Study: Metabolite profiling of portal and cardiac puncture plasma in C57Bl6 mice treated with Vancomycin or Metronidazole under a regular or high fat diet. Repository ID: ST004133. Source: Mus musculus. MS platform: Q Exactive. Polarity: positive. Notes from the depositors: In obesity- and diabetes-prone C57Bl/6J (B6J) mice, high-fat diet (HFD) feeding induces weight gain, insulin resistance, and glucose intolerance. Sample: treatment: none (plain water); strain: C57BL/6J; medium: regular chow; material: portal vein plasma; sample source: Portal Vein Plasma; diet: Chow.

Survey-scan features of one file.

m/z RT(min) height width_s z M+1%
102.127 12.07 2.1e6 42 - -
141.958 12.07 3.1e5 38 - -
163.132 12.07 6.6e5 8 - -
79.021 12.09 2.5e6 1 - -
79.021 12.11 2.7e6 2 - -
79.021 12.13 2.5e6 3 - -
79.021 12.17 2.4e6 2 - -
171.148 12.19 5.6e5 11 - -
141.958 12.20 3.5e5 8 1 3
128.070 12.20 1.7e5 21 - -
146.164 12.28 7.6e5 143 - -
79.021 12.31 2.4e6 2 - -
171.148 12.34 5.3e5 5 - -
79.021 12.35 2.7e6 3 - -
126.054 12.36 2.3e5 24 - -
167.012 12.40 7.4e5 22 - -
75.099 12.40 4.6e5 11 1 1
79.021 12.51 2.4e6 1 - -
163.132 12.52 7.1e5 48 - -
118.064 12.52 1.9e5 39 - -
167.012 12.54 7.2e5 22 - -
79.021 12.55 2.6e6 1 1 3
114.091 12.58 1.6e5 26 - -
79.021 12.61 2.5e6 1 - -
79.021 12.62 2.4e6 2 - -
126.054 12.68 2.0e5 1 - -
100.075 12.69 1.9e5 33 - -
171.148 12.72 5.7e5 16 - -
79.021 12.73 2.5e6 2 - -
214.078 12.73 1.7e5 159 - -
102.127 12.74 2.0e6 2 - -
79.021 12.77 2.5e6 2 - -
102.127 12.80 2.1e6 18 - -
214.097 12.80 1.7e5 12 - -
79.021 12.82 2.5e6 1 - -
158.026 12.83 1.4e6 55 - -
171.148 12.83 5.0e5 2 - -
214.099 12.83 1.6e5 55 - -
79.021 12.85 2.5e6 3 - -
167.012 12.89 6.8e5 55 - -
